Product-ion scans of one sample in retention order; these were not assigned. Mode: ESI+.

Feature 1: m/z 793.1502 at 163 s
171.9584|6.39 / 281.9566|7.86 / 282.9740|6.07 / 337.3029|5.03 / 346.8928|4.82 / 348.9005|5.76 / 379.7617|5.65 / 405.9267|34.99 / 406.9280|6.07 / 407.9234|100.00 / 407.9826|5.55 / 408.9273|14.45 / 409.9215|38.11 / 410.9261|11.94 / 413.2654|11.52 / 448.9456|4.82 / 674.7914|4.92 / 741.4316|4.82

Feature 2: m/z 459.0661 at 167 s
135.0993|18.60 / 163.0748|30.23 / 188.1004|18.22 / 215.1888|19.76 / 225.0875|20.54 / 241.1638|20.16 / 245.0976|18.22 / 295.1310|19.00 / 361.1631|20.16 / 414.9123|19.00 / 432.1707|25.58 / 440.1822|18.60 / 443.1568|23.25 / 445.0378|19.76 / 454.8969|24.42 / 456.2747|35.65 / 456.9002|100.00 / 457.2337|22.49

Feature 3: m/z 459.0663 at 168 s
146.0743|41.39 / 158.9721|36.71 / 188.1004|82.79 / 208.0522|53.89 / 221.9809|50.00 / 239.0580|35.92 / 243.0948|36.71 / 247.1484|40.61 / 262.1617|37.50 / 285.9472|35.92 / 319.9233|44.53 / 394.9272|39.05 / 399.0222|37.50 / 412.9125|50.76 / 412.9489|39.84 / 442.1892|39.84 / 456.9009|100.00 / 457.2401|39.84

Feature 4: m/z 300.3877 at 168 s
134.1020|59.13 / 140.1483|61.29 / 156.0803|60.19 / 159.0498|58.07 / 162.9758|93.50 / 179.0752|58.07 / 183.0509|59.13 / 193.9466|56.98 / 220.1084|56.98 / 232.0409|60.19 / 240.9878|96.78 / 242.9561|100.00 / 260.0976|56.98 / 261.1222|54.82 / 269.0750|62.35 / 269.9569|68.81 / 275.2663|59.13 / 282.2415|50.55

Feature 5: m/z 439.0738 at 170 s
172.0746|13.60 / 222.9980|13.75 / 224.9977|17.81 / 240.9888|12.50 / 250.9949|18.91 / 251.9839|15.62 / 252.9923|14.69 / 270.0232|16.41 / 291.8793|16.56 / 293.8816|16.56 / 294.8760|12.82 / 319.9102|44.68 / 333.9091|20.94 / 392.9273|100.00 / 393.9240|22.81 / 394.9233|69.24 / 437.2171|16.09 / 437.2528|20.15

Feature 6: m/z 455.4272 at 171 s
163.0723|39.13 / 214.9787|32.60 / 222.9987|35.87 / 224.9976|38.58 / 242.0173|31.51 / 255.1762|27.71 / 267.9578|28.80 / 269.1142|26.63 / 278.8523|26.63 / 291.8806|38.05 / 309.0037|27.17 / 347.2117|29.90 / 354.6812|28.26 / 392.9269|100.00 / 394.9228|59.24 / 410.1638|38.05 / 436.9156|80.42 / 453.2450|84.79

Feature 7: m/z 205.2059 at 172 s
80.9496|9.43 / 107.0404|9.80 / 115.0208|9.43 / 122.0275|9.99 / 125.9891|10.91 / 126.1298|10.36 / 134.9859|8.51 / 135.0784|9.61 / 145.1020|11.28 / 162.9717|9.61 / 164.0035|12.57 / 172.0759|9.06 / 175.1352|9.61 / 178.1197|100.00 / 179.1292|11.84 / 196.1326|9.99 / 196.9647|8.69 / 203.0906|8.69

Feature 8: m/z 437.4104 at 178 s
111.0817|22.96 / 131.0505|20.74 / 132.0752|20.74 / 138.0640|21.12 / 143.0788|18.15 / 189.0430|19.63 / 196.0443|20.01 / 199.1432|19.63 / 280.0697|21.85 / 292.8838|19.63 / 294.1234|18.52 / 295.1446|20.74 / 338.2244|18.88 / 359.1806|19.26 / 386.0964|19.63 / 419.1949|26.66 / 435.2336|100.00 / 435.4860|25.55

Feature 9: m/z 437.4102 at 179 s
143.0863|15.43 / 149.0205|16.67 / 183.1075|18.52 / 188.0677|20.99 / 239.1104|16.05 / 264.1726|16.98 / 284.0898|17.29 / 288.2161|16.36 / 313.1869|17.90 / 340.9083|16.36 / 348.1949|16.67 / 372.3462|15.74 / 398.1643|19.45 / 418.2789|20.99 / 420.2466|19.45 / 429.7421|17.59 / 434.7666|20.37 / 435.2343|100.00

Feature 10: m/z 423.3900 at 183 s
177.0930|15.68 / 178.0965|10.59 / 179.1032|11.81 / 209.1173|10.80 / 218.1318|11.81 / 224.1648|11.20 / 295.1237|11.81 / 297.1850|17.31 / 321.6655|13.04 / 334.1599|11.00 / 335.1463|17.11 / 362.1236|11.61 / 372.6913|12.43 / 384.1592|11.20 / 387.1444|10.39 / 394.0652|11.00 / 421.2159|30.77 / 421.2538|100.00

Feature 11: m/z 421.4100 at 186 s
121.0644|11.74 / 127.1529|11.53 / 149.0574|16.56 / 153.0524|11.53 / 183.0857|14.47 / 193.0220|11.32 / 200.1076|10.69 / 249.1822|11.95 / 267.1395|12.16 / 275.1608|16.98 / 335.1442|16.77 / 364.9133|11.11 / 375.2118|12.58 / 377.1988|11.95 / 401.2505|11.53 / 404.9493|12.37 / 406.9406|22.42 / 419.2415|100.00

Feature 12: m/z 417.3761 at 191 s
123.0472|75.04 / 125.0639|69.08 / 138.0756|65.50 / 143.0671|96.46 / 151.0725|100.00 / 151.1092|76.21 / 175.1009|59.54 / 179.1098|75.04 / 203.1434|63.13 / 209.1606|64.29 / 238.8795|70.25 / 327.1487|76.21 / 347.0521|60.75 / 351.2122|71.46 / 363.1166|71.46 / 397.2395|73.83 / 415.2066|73.83 / 415.2567|96.46

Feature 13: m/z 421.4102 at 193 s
139.1180|6.64 / 155.1147|7.51 / 156.0901|6.64 / 182.1152|6.42 / 187.0784|6.86 / 198.1167|7.40 / 228.0980|6.09 / 281.1894|7.18 / 292.1441|6.64 / 317.1710|6.42 / 321.2162|5.77 / 361.0380|5.77 / 361.2460|7.62 / 377.2416|6.42 / 383.0372|6.75 / 384.2201|7.83 / 406.2258|6.64 / 419.2401|100.00

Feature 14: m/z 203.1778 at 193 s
59.9596|65.22 / 105.0651|72.46 / 117.0698|72.46 / 124.0424|81.19 / 131.0436|75.40 / 131.0823|65.22 / 139.0053|88.42 / 141.9341|71.01 / 153.0180|63.77 / 154.0634|63.77 / 155.0800|60.88 / 156.0901|84.08 / 159.9644|57.98 / 162.9832|63.77 / 165.0370|60.88 / 180.9812|52.20 / 201.0710|100.00 / 201.1529|63.77

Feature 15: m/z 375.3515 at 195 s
125.0929|23.45 / 131.0891|23.04 / 135.0452|38.25 / 170.9604|29.63 / 185.1296|21.80 / 193.0815|36.21 / 199.1488|25.51 / 213.1273|21.80 / 238.1145|21.39 / 240.1051|26.74 / 275.1270|24.27 / 332.0759|21.80 / 341.2132|33.32 / 357.2047|36.21 / 372.2233|25.10 / 373.1566|29.63 / 373.1979|100.00 / 373.2410|29.22

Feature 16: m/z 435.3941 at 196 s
95.0181|26.84 / 109.0651|34.20 / 111.0439|26.84 / 228.0753|27.90 / 251.1205|30.01 / 254.1113|43.17 / 271.1349|28.96 / 272.1646|29.47 / 276.8820|27.90 / 307.1072|33.17 / 320.1473|27.90 / 349.1655|70.03 / 404.7137|29.47 / 417.2258|36.84 / 419.2382|41.05 / 421.2617|31.05 / 432.3033|29.47 / 433.2216|100.00

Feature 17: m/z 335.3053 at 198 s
105.0650|58.39 / 115.0526|55.21 / 121.0635|78.40 / 123.1142|67.18 / 131.0839|77.61 / 134.1041|51.99 / 165.0894|51.99 / 257.9773|64.80 / 271.2040|50.40 / 279.1666|71.20 / 281.1992|50.40 / 287.1982|59.19 / 288.2055|63.21 / 299.1990|67.18 / 315.1965|67.97 / 316.1994|63.21 / 317.2078|100.00 / 333.2066|62.41

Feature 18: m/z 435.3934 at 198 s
105.0711|41.45 / 132.0499|38.17 / 156.0925|33.55 / 171.0462|33.55 / 197.0482|34.86 / 220.0689|35.52 / 247.1292|59.23 / 251.1238|34.21 / 267.2143|37.51 / 282.9937|39.48 / 323.1481|36.86 / 325.1577|35.52 / 349.1609|100.00 / 357.2144|36.18 / 415.3210|53.30 / 419.2390|36.18 / 433.1177|37.51 / 433.2145|86.83

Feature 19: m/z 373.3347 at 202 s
122.1066|52.95 / 128.9723|57.83 / 131.0777|55.87 / 142.9838|53.90 / 168.9890|46.06 / 179.1070|50.00 / 192.1137|50.00 / 203.1671|50.98 / 205.0802|53.90 / 228.0152|46.06 / 229.1191|46.06 / 232.1013|73.50 / 261.0910|47.05 / 269.1650|51.97 / 286.1664|54.88 / 295.0828|50.00 / 305.1438|50.98 / 371.1808|100.00

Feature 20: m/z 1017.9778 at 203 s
265.0816|19.07 / 360.8750|22.47 / 408.2633|23.74 / 422.2549|22.47 / 496.0900|21.19 / 567.3325|19.49 / 600.0989|19.49 / 605.2704|19.92 / 639.3625|19.49 / 669.4567|19.07 / 722.2955|22.47 / 728.2754|19.07 / 771.2894|19.92 / 824.9683|26.27 / 868.5733|25.00 / 953.6038|100.00 / 954.6155|48.73 / 955.5903|27.55

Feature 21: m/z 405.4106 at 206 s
135.0016|35.06 / 165.0416|54.03 / 218.0843|33.60 / 225.1215|32.87 / 249.1471|32.87 / 257.1209|32.87 / 281.0751|35.79 / 293.2426|32.87 / 338.1426|36.52 / 360.2283|43.81 / 365.1505|35.06 / 373.1991|39.44 / 374.2130|33.60 / 385.1846|33.60 / 385.2393|37.25 / 386.2671|37.98 / 397.2065|51.11 / 403.2468|100.00

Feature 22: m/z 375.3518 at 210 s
105.0303|30.91 / 133.0653|40.00 / 151.0392|32.73 / 178.1336|35.17 / 183.1341|32.13 / 185.1347|30.31 / 199.1569|44.86 / 221.1453|35.77 / 231.1381|61.82 / 241.1734|29.71 / 315.0305|30.91 / 317.1721|32.73 / 329.2011|31.53 / 351.2080|32.73 / 362.9380|30.91 / 363.6585|39.40 / 373.1980|100.00 / 373.2428|45.46

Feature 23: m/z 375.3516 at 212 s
151.0336|36.28 / 169.0949|22.18 / 173.1111|24.19 / 191.0661|41.51 / 195.0868|22.98 / 205.1540|20.96 / 206.1327|22.98 / 231.1326|31.84 / 267.0548|22.18 / 271.1666|22.58 / 272.1749|22.98 / 313.1756|21.77 / 334.2252|21.77 / 334.3526|23.39 / 341.2603|25.80 / 355.1698|26.21 / 357.2051|23.79 / 373.1969|100.00

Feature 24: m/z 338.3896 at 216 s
161.1341|54.16 / 203.1839|51.05 / 204.1031|58.32 / 213.0921|64.58 / 223.1025|57.27 / 229.1099|63.53 / 258.2836|53.11 / 260.2191|59.37 / 262.1259|58.32 / 274.1835|52.06 / 278.0551|52.06 / 279.0878|61.47 / 286.1824|58.32 / 297.1952|55.21 / 301.2072|73.99 / 318.2159|87.48 / 319.2250|100.00 / 324.2793|51.05

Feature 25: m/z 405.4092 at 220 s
108.9964|15.79 / 148.0719|15.79 / 153.0226|16.49 / 188.0727|16.14 / 198.1248|18.25 / 236.0796|21.06 / 249.0720|16.14 / 266.9636|17.19 / 299.1842|16.14 / 307.1171|18.60 / 311.1541|18.25 / 317.2236|16.49 / 349.1451|16.14 / 367.2221|16.49 / 384.2017|16.85 / 391.3717|19.65 / 403.1826|17.19 / 403.2454|100.00

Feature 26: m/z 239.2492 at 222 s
111.0395|53.18 / 113.0212|60.63 / 127.0070|46.79 / 133.0324|57.42 / 134.9879|57.42 / 150.1053|61.69 / 156.0923|45.73 / 162.9736|100.00 / 163.0007|45.73 / 174.0333|59.57 / 180.9852|65.93 / 181.9860|60.63 / 188.0836|50.00 / 206.9332|47.85 / 209.1113|66.98 / 220.1212|56.36 / 225.0412|53.18 / 227.1054|46.79

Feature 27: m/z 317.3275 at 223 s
117.0736|6.49 / 131.0843|5.31 / 151.1092|6.68 / 157.0982|8.06 / 159.1197|5.21 / 162.9732|5.70 / 177.1241|8.36 / 203.1411|7.57 / 220.1284|5.80 / 235.0779|5.61 / 239.1606|100.00 / 240.1617|19.86 / 241.8866|5.21 / 257.1741|7.77 / 257.2233|5.61 / 299.2007|9.54 / 301.2156|6.20 / 315.2242|17.99

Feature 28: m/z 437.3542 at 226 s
127.0015|47.89 / 149.0882|56.23 / 192.1219|48.93 / 203.9930|47.89 / 223.1203|60.38 / 231.1382|47.89 / 239.1632|100.00 / 248.1907|45.81 / 260.1710|56.23 / 301.1148|54.15 / 310.1339|56.23 / 342.1174|51.04 / 359.8856|54.15 / 361.2422|63.53 / 363.2338|61.45 / 379.1876|47.89 / 421.3111|79.17 / 435.2519|81.25

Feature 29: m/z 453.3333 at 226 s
105.0670|3.52 / 130.0750|3.59 / 173.0715|3.90 / 179.0803|4.13 / 214.0633|3.28 / 235.1331|3.44 / 237.0959|3.36 / 239.1619|100.00 / 240.1636|11.54 / 260.1132|3.28 / 301.1390|3.82 / 358.1928|4.97 / 375.1920|3.82 / 381.2710|3.44 / 389.3515|4.58 / 391.1745|3.28 / 421.2009|3.59 / 450.3077|3.36

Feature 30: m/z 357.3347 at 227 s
140.1454|42.04 / 144.0923|41.11 / 147.0305|52.32 / 181.0964|52.32 / 205.1543|43.91 / 212.0770|40.17 / 220.0964|42.04 / 225.0834|45.77 / 237.1115|47.64 / 245.0974|42.99 / 247.0231|40.17 / 314.1874|45.77 / 321.2412|43.91 / 339.1924|100.00 / 340.1908|56.05 / 342.2061|41.11 / 342.8468|60.74 / 355.2245|41.11

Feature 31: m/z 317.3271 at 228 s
95.0860|8.51 / 130.0746|7.79 / 131.0869|11.83 / 147.0763|11.83 / 151.1072|12.12 / 162.9765|7.93 / 166.0738|13.28 / 169.0977|9.95 / 193.1615|8.66 / 225.1282|7.93 / 229.0680|7.65 / 239.1632|100.00 / 240.1593|15.15 / 263.2032|8.23 / 283.1974|9.81 / 299.1982|7.93 / 315.1892|10.53 / 315.2278|24.39

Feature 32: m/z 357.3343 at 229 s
158.9694|35.54 / 189.0593|38.51 / 193.0635|39.26 / 203.0224|36.29 / 205.1029|35.54 / 220.9295|39.26 / 249.1038|42.95 / 266.9608|37.76 / 287.9625|36.29 / 297.1473|43.70 / 307.1946|47.41 / 314.6812|49.60 / 315.1685|45.91 / 322.1618|37.04 / 339.1987|61.47 / 341.2050|100.00 / 355.1862|54.04 / 355.2754|51.10

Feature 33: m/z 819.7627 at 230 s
149.0833|8.72 / 270.1038|7.11 / 315.1897|8.40 / 334.1201|7.27 / 339.1578|7.43 / 366.9292|7.75 / 405.1259|7.59 / 405.2672|18.74 / 406.2618|15.67 / 409.1969|7.59 / 437.1915|100.00 / 437.2894|6.95 / 438.1954|32.47 / 439.2076|8.89 / 453.1727|7.92 / 478.9665|7.27 / 566.1725|9.21 / 800.3815|8.40

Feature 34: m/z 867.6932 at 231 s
107.0484|6.73 / 391.9665|8.29 / 429.1474|7.73 / 437.1864|13.59 / 437.2807|6.15 / 438.1952|14.31 / 453.1665|100.00 / 454.1069|7.73 / 454.1736|30.05 / 455.1702|24.74 / 456.1712|14.45 / 551.1377|6.58 / 593.2995|8.29 / 603.0269|6.73 / 626.0551|7.29 / 718.6371|7.01 / 745.8685|8.44 / 749.4102|7.01

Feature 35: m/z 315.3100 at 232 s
101.0056|9.98 / 105.0732|6.91 / 113.0975|6.58 / 126.0425|5.15 / 139.0827|5.48 / 140.9213|6.03 / 161.1316|5.81 / 173.0584|6.03 / 173.1396|6.58 / 239.1618|100.00 / 240.1685|6.25 / 247.1328|5.48 / 253.1174|5.59 / 263.1663|8.00 / 267.0810|6.36 / 297.1841|21.83 / 299.2077|8.44 / 313.2103|6.14

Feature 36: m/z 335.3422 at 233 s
137.0604|29.55 / 151.0725|24.05 / 155.0652|26.11 / 159.1176|24.39 / 161.1328|27.83 / 179.1018|25.43 / 183.1182|23.37 / 199.1145|52.90 / 201.1275|26.45 / 203.1479|33.67 / 221.1397|25.43 / 231.1364|26.79 / 281.1942|30.57 / 289.2119|38.47 / 299.2004|39.18 / 315.1963|64.26 / 317.2063|54.98 / 333.2049|100.00

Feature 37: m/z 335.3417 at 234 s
91.0552|60.78 / 113.0552|71.57 / 122.0670|57.85 / 137.0596|89.18 / 147.0786|60.78 / 161.1316|71.57 / 179.1096|58.81 / 187.1415|67.61 / 189.1288|100.00 / 190.1447|61.74 / 231.1385|91.16 / 234.1275|62.73 / 257.1152|59.80 / 287.1999|75.46 / 297.1301|59.80 / 299.2057|65.70 / 315.2038|69.59 / 333.2046|80.41

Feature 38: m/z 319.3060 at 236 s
60.0797|5.96 / 100.9978|5.16 / 129.0716|5.26 / 156.0776|5.46 / 169.1079|4.77 / 175.1094|6.65 / 187.1195|4.97 / 191.1138|4.67 / 201.9860|4.97 / 202.1189|5.66 / 227.1479|5.26 / 239.1620|100.00 / 240.1653|19.86 / 297.6927|4.67 / 299.1927|7.45 / 301.2136|11.42 / 303.2406|5.16 / 317.2068|7.95

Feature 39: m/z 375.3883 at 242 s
151.0356|100.00 / 156.9790|50.40 / 173.0901|48.82 / 185.1107|44.80 / 202.1080|39.20 / 210.1461|54.42 / 225.0209|39.20 / 228.1386|46.41 / 230.0872|52.01 / 253.0639|43.99 / 261.0580|49.60 / 287.1093|41.61 / 294.1440|41.61 / 300.1494|40.00 / 309.0038|42.41 / 318.2565|43.99 / 355.1911|47.21 / 373.1940|78.39

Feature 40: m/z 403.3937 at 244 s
105.0731|52.58 / 119.0825|52.58 / 171.0826|64.09 / 181.1336|57.69 / 195.1006|56.40 / 215.0921|53.82 / 217.0854|75.64 / 221.1364|57.69 / 281.1356|55.11 / 283.2112|51.29 / 285.0725|48.71 / 301.2044|69.24 / 331.6983|51.29 / 357.1994|100.00 / 380.0751|50.00 / 385.2378|70.49 / 401.2356|80.76 / 401.2940|60.27

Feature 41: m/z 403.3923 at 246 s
109.0256|40.91 / 138.9841|34.85 / 207.1051|68.94 / 218.0906|37.13 / 246.1327|37.89 / 248.0026|36.38 / 267.9823|54.56 / 273.0776|40.91 / 323.1480|37.89 / 323.2322|38.64 / 345.1750|56.07 / 347.2494|35.62 / 385.0448|37.13 / 385.3025|42.45 / 389.1905|36.38 / 396.2007|38.64 / 401.2306|100.00 / 401.2962|40.91

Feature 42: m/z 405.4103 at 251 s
98.0538|11.66 / 118.0640|18.16 / 131.0888|12.20 / 151.0745|13.55 / 165.1004|11.66 / 179.1438|13.01 / 186.0180|12.74 / 189.0916|15.99 / 214.0483|14.91 / 216.0528|13.28 / 221.0266|12.47 / 237.1169|12.20 / 261.8355|11.93 / 264.0487|11.39 / 310.8695|11.39 / 328.8954|13.82 / 365.9874|15.72 / 403.2408|100.00

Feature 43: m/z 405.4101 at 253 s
141.8841|21.14 / 144.0777|29.14 / 211.0666|22.28 / 234.9408|23.98 / 240.1970|30.84 / 259.1416|33.70 / 262.1611|25.14 / 337.1852|22.85 / 338.1907|26.86 / 341.2381|21.71 / 344.0962|21.71 / 345.7109|21.14 / 349.1526|21.14 / 349.2009|46.26 / 389.2177|25.70 / 402.7398|25.70 / 403.1974|32.00 / 403.2401|100.00

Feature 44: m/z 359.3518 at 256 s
128.0674|10.19 / 170.9833|14.92 / 226.9521|10.94 / 230.1978|10.19 / 233.0867|12.43 / 279.1968|12.68 / 280.2550|11.68 / 288.9243|10.69 / 312.9566|12.18 / 313.1784|13.43 / 315.1357|13.18 / 321.1117|12.43 / 323.0041|12.43 / 339.0651|11.44 / 341.2044|10.44 / 342.2048|15.91 / 342.2747|10.44 / 357.1982|100.00

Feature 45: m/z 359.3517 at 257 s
74.0137|48.93 / 135.1058|63.05 / 138.1010|59.78 / 179.9038|50.00 / 192.0665|60.88 / 219.1024|56.54 / 225.0411|48.93 / 232.0766|61.98 / 240.0490|48.93 / 242.2117|54.37 / 277.7728|50.00 / 285.1093|56.54 / 300.9246|51.10 / 315.2209|55.44 / 321.1764|58.71 / 342.1980|51.10 / 357.1537|50.00 / 357.2021|100.00

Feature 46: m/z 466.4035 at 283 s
110.1023|55.86 / 147.1196|67.55 / 209.0740|61.04 / 217.9437|66.22 / 234.1473|57.15 / 296.1807|62.33 / 328.9068|57.15 / 329.9107|66.22 / 330.8039|71.45 / 331.1877|63.66 / 389.2666|75.34 / 405.1777|57.15 / 432.3022|57.15 / 442.2459|67.55 / 448.3422|62.33 / 452.2687|57.15 / 463.6712|58.43 / 464.3122|100.00

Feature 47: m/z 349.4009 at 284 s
93.0653|5.25 / 129.9819|5.67 / 134.9741|5.14 / 145.1041|5.67 / 146.1077|5.14 / 191.1467|5.67 / 200.9805|5.67 / 201.0764|5.88 / 205.1597|8.81 / 219.1142|5.67 / 232.9251|5.14 / 272.1281|6.61 / 301.2286|6.19 / 303.2693|15.53 / 331.2631|100.00 / 332.2669|19.84 / 333.2664|7.14 / 347.6671|6.19

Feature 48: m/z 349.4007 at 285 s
105.0710|5.21 / 133.1012|4.20 / 135.0817|4.57 / 149.1329|4.38 / 164.1535|4.66 / 233.1844|4.20 / 243.0827|4.47 / 262.1901|4.20 / 264.9098|4.66 / 272.0067|4.20 / 302.9126|4.11 / 303.2686|15.53 / 329.1340|4.29 / 331.2617|100.00 / 332.2678|20.36 / 333.2650|5.66 / 339.1683|4.11 / 347.2405|4.84

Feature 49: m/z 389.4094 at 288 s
149.0228|81.15 / 149.0953|69.81 / 151.0379|79.23 / 160.1176|83.00 / 181.1201|79.23 / 220.0842|79.23 / 225.0232|75.46 / 232.0645|100.00 / 243.0547|81.15 / 251.9155|73.58 / 257.0446|73.58 / 286.0138|77.35 / 287.0376|83.00 / 335.1167|73.58 / 341.2233|92.46 / 342.2127|69.81 / 347.1989|71.69 / 387.2887|73.58

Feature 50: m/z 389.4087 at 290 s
149.0206|100.00 / 163.0797|57.77 / 172.9511|43.33 / 211.0003|51.10 / 232.8535|71.13 / 272.1382|61.10 / 281.0491|43.33 / 281.2359|47.77 / 323.1333|46.67 / 327.3788|58.90 / 329.9687|61.10 / 333.1459|50.00 / 335.1208|47.77 / 341.1975|46.67 / 365.1665|46.67 / 387.1718|48.90 / 387.2528|83.33 / 387.3049|44.43

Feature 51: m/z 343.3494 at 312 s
135.1155|5.39 / 148.1014|5.15 / 180.1046|5.99 / 192.0975|5.03 / 229.1496|5.99 / 244.2916|7.06 / 247.2580|5.15 / 260.9263|6.71 / 272.8646|6.95 / 279.0652|6.35 / 282.2752|7.90 / 291.1967|5.27 / 292.2601|6.11 / 303.2472|5.27 / 325.2142|100.00 / 326.2167|31.86 / 327.2169|6.58 / 341.2086|11.73

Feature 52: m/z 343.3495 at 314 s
145.1012|3.80 / 176.8275|5.15 / 177.1134|3.97 / 203.1790|4.48 / 218.1590|3.80 / 260.2650|4.31 / 263.1522|4.56 / 297.1736|4.65 / 298.3052|3.80 / 303.2332|8.19 / 313.2121|4.22 / 323.2243|4.05 / 325.1481|3.80 / 325.2129|100.00 / 326.2155|14.70 / 327.2161|6.76 / 341.2073|12.92 / 341.2677|6.00

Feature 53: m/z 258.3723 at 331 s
126.9761|81.99 / 135.1157|65.57 / 144.9944|57.38 / 146.0818|78.69 / 151.0459|63.94 / 152.9273|81.99 / 177.1557|60.64 / 185.1164|65.57 / 216.9381|72.13 / 219.0993|100.00 / 228.1179|78.69 / 237.9185|75.39 / 240.2620|47.55 / 256.2529|47.55 / 256.2967|65.57

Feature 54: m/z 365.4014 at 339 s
123.0760|67.10 / 137.0559|100.00 / 149.0909|71.43 / 212.1207|61.41 / 215.1801|70.01 / 239.3011|58.57 / 263.8590|64.26 / 294.9464|68.58 / 304.1440|61.41 / 305.1476|92.83 / 324.0757|62.83 / 329.0374|61.41 / 347.2552|91.40 / 347.3341|62.83 / 348.2585|59.99 / 348.3063|65.68 / 349.2873|70.01 / 363.2519|59.99

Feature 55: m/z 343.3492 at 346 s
145.0158|46.43 / 168.9530|46.43 / 169.0539|50.00 / 211.1192|82.19 / 215.0956|59.54 / 228.9659|51.22 / 239.1781|54.79 / 255.9843|58.36 / 257.2688|52.40 / 300.9463|51.22 / 307.2576|46.43 / 321.1489|54.79 / 323.1451|70.25 / 325.2097|100.00 / 325.2847|61.93 / 326.2428|60.71 / 341.1729|52.40 / 341.2632|48.82

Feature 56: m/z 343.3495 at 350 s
107.0858|35.03 / 119.0872|35.03 / 181.1636|31.86 / 183.1050|27.40 / 226.9413|28.66 / 243.1828|26.11 / 259.1585|26.11 / 279.1975|27.40 / 303.1538|31.86 / 303.2274|37.60 / 303.2566|29.31 / 311.1483|25.48 / 313.7966|28.03 / 325.2130|100.00 / 327.2050|25.48 / 341.1401|28.03 / 341.1924|28.66 / 341.2635|47.77

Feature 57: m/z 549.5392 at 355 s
191.1062|38.21 / 263.0165|40.43 / 263.2393|33.81 / 292.1651|47.78 / 322.0912|36.02 / 337.2022|38.95 / 403.2429|36.02 / 445.2651|33.81 / 448.2510|38.21 / 449.7393|36.76 / 459.1297|36.76 / 463.1974|41.91 / 487.3321|100.00 / 489.9641|34.54 / 507.1385|33.81 / 527.9818|38.21 / 540.8373|40.43 / 547.3843|42.62

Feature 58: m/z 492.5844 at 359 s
109.1017|9.19 / 125.1330|8.40 / 155.0654|9.51 / 166.1535|8.40 / 239.2355|41.36 / 241.0218|9.03 / 257.2529|12.84 / 294.2416|13.48 / 313.2729|100.00 / 314.2789|23.77 / 331.2867|55.96 / 332.2850|18.23 / 346.0857|8.72 / 372.3256|26.46 / 373.3303|15.53 / 391.3364|9.67 / 450.8027|9.19 / 474.3910|9.83

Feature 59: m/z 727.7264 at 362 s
215.0928|85.93 / 216.1416|84.33 / 218.9118|68.71 / 311.0009|59.33 / 357.1665|67.17 / 365.1485|64.02 / 393.2924|85.93 / 394.9989|100.00 / 417.2301|64.02 / 475.1693|64.02 / 511.1429|67.17 / 512.2996|78.10 / 597.3259|70.31 / 619.2899|67.17 / 662.3949|76.55 / 686.0547|60.93 / 694.4341|60.93 / 710.5497|74.95

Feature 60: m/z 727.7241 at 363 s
144.0327|72.61 / 151.0751|80.63 / 165.1241|77.41 / 169.0896|90.34 / 341.0921|64.54 / 369.2086|64.54 / 455.3046|74.20 / 457.8980|69.34 / 463.2483|77.41 / 565.4210|64.54 / 567.3308|75.83 / 570.1525|70.98 / 571.3598|74.20 / 647.2568|69.34 / 657.3918|100.00 / 702.4051|72.61 / 709.5419|82.27 / 725.4771|87.12

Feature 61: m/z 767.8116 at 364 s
247.2151|77.41 / 253.1558|72.56 / 260.1619|70.96 / 296.1677|70.96 / 313.2600|82.26 / 336.0947|100.00 / 375.3162|80.61 / 447.2023|75.81 / 448.2506|91.90 / 523.1736|74.16 / 525.2509|79.01 / 545.2090|88.71 / 580.7147|79.01 / 641.8468|75.81 / 719.7703|79.01 / 747.8443|74.16 / 749.4720|72.56 / 765.5480|79.01

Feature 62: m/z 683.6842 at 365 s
133.0810|98.37 / 156.9865|100.00 / 217.0903|63.96 / 271.9812|63.96 / 324.1868|75.39 / 325.2301|65.60 / 351.1976|96.73 / 375.1658|72.13 / 381.2485|86.88 / 383.2393|72.13 / 400.1799|65.60 / 411.2648|95.10 / 449.7303|98.37 / 481.2604|88.51 / 525.3010|68.86 / 598.9556|68.86 / 639.7162|91.83 / 666.4860|73.76

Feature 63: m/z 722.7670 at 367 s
105.0715|74.67 / 158.9598|64.82 / 165.0911|73.25 / 175.0934|66.23 / 188.1280|69.02 / 198.1396|63.41 / 247.2113|71.84 / 291.2332|80.31 / 309.1756|80.31 / 345.8936|69.02 / 350.2367|62.00 / 357.2118|100.00 / 371.1613|59.18 / 457.2090|81.72 / 506.8563|69.02 / 507.1788|62.00 / 518.7962|70.43 / 556.3179|67.61

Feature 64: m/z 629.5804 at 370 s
109.0986|41.90 / 131.0826|46.66 / 159.0877|46.66 / 183.0700|41.90 / 203.0682|44.78 / 221.2318|47.62 / 278.9357|43.82 / 319.2195|43.82 / 347.2492|45.70 / 379.2313|44.78 / 424.8933|51.42 / 477.7752|43.82 / 497.3060|100.00 / 498.3190|56.18 / 530.3754|45.70 / 531.2784|42.86 / 555.2154|52.38 / 627.3521|53.34

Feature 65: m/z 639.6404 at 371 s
165.1600|72.14 / 167.1116|63.93 / 176.0240|73.81 / 186.0623|78.72 / 197.0990|77.05 / 210.1261|100.00 / 227.1992|73.81 / 308.2491|65.60 / 377.2153|80.34 / 388.8895|72.14 / 391.1882|63.93 / 405.1869|70.51 / 460.8456|65.60 / 490.8232|67.22 / 508.3039|77.05 / 552.1021|78.72 / 567.3248|85.26 / 621.3514|96.75

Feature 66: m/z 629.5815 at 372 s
223.0112|58.98 / 244.0992|42.99 / 275.2134|57.99 / 288.9163|48.98 / 301.1385|73.00 / 301.2229|47.97 / 302.1410|43.97 / 304.1480|50.00 / 315.9116|54.00 / 350.2628|46.99 / 356.9224|54.98 / 373.1113|84.99 / 392.1059|54.98 / 476.3458|52.98 / 497.3018|100.00 / 498.3147|54.00 / 531.7238|46.99 / 565.3839|46.99

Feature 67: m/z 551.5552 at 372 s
133.9848|72.89 / 175.1488|69.52 / 222.0643|74.60 / 229.0806|74.60 / 270.9096|86.47 / 287.2311|81.39 / 346.1602|71.23 / 371.2458|100.00 / 383.1823|66.10 / 399.8621|67.81 / 467.3261|88.18 / 479.2554|67.81 / 481.2655|69.52 / 508.2319|71.23 / 512.3405|86.47 / 527.9820|69.52 / 529.7985|69.52 / 533.1791|76.31

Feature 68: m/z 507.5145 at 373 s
130.0368|77.63 / 141.0493|62.69 / 142.0720|62.69 / 156.0728|79.10 / 204.9525|68.65 / 222.1621|88.08 / 227.2023|76.12 / 229.0354|68.65 / 230.0694|77.63 / 281.1301|76.12 / 295.1915|59.71 / 309.0812|61.18 / 342.3136|65.67 / 361.2128|65.67 / 379.0610|100.00 / 469.3261|65.67 / 496.7922|62.69 / 505.3306|73.14

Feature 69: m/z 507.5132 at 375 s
126.1143|93.11 / 140.0797|84.44 / 170.0876|81.04 / 171.0603|81.04 / 190.9576|81.04 / 233.9637|72.41 / 239.0952|86.22 / 251.1214|75.85 / 259.1183|96.52 / 259.1490|75.85 / 317.9091|81.04 / 343.2933|89.63 / 404.2863|100.00 / 421.2245|81.04 / 450.0134|75.85 / 453.3116|94.81 / 454.2247|82.74 / 474.2547|74.11

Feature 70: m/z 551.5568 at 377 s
173.0957|62.89 / 185.0786|64.29 / 215.0906|61.45 / 228.9572|60.01 / 271.0669|64.29 / 297.1997|67.18 / 301.1263|60.01 / 313.2755|94.32 / 357.8930|65.73 / 425.2096|60.01 / 431.2993|68.58 / 432.2089|67.18 / 481.1696|61.45 / 482.2628|74.30 / 485.3335|100.00 / 509.9745|72.86 / 526.2143|71.46 / 530.7609|60.01

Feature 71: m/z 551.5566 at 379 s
183.0432|50.00 / 194.1272|42.46 / 199.0930|50.94 / 229.0656|48.11 / 243.1241|43.40 / 251.0837|66.03 / 270.0556|49.06 / 271.2143|44.34 / 293.0672|49.06 / 349.2582|43.40 / 354.3185|46.23 / 393.2533|42.46 / 425.2124|48.11 / 465.2419|100.00 / 485.3394|70.74 / 510.0103|50.94 / 532.4760|51.89 / 548.3641|44.34

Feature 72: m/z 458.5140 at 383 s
121.0656|17.11 / 133.0828|14.98 / 135.0858|10.88 / 165.0916|14.98 / 167.1248|10.16 / 209.1170|14.44 / 247.2077|12.12 / 248.1260|10.34 / 262.1238|10.69 / 288.9267|9.80 / 315.1802|100.00 / 316.1837|31.54 / 371.2231|10.34 / 377.1889|13.01 / 441.3204|91.26 / 442.3221|78.42 / 443.3231|14.61 / 455.3156|11.94

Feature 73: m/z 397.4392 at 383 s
109.0977|8.37 / 119.0843|8.55 / 121.0634|23.91 / 133.0861|9.25 / 135.0816|8.55 / 147.0793|10.64 / 165.0896|12.04 / 178.0905|9.08 / 199.1157|8.90 / 207.1052|9.42 / 209.1166|28.10 / 241.0749|8.90 / 247.2080|9.60 / 271.1544|100.00 / 272.1580|18.49 / 291.2305|13.27 / 321.0641|8.55 / 395.2339|9.42

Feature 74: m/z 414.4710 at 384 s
121.0635|14.76 / 135.0835|9.17 / 147.0804|8.45 / 155.0633|8.45 / 165.0903|11.46 / 170.9949|6.88 / 183.1000|7.59 / 187.1471|8.17 / 209.1161|9.45 / 247.2118|8.02 / 253.1596|7.02 / 271.1529|100.00 / 272.1556|27.08 / 291.2301|8.74 / 379.2987|7.02 / 397.2934|39.26 / 398.2993|16.61 / 409.2870|7.02

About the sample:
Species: Cyanobacteria
Instrument: maXis
Preparation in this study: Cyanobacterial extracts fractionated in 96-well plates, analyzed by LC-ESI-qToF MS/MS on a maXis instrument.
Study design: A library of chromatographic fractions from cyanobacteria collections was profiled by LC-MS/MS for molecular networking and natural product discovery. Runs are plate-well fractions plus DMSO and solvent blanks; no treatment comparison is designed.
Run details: method: LC-ESI-qToF MS/MS, maXis
Title: Cyanobacteria
MassIVE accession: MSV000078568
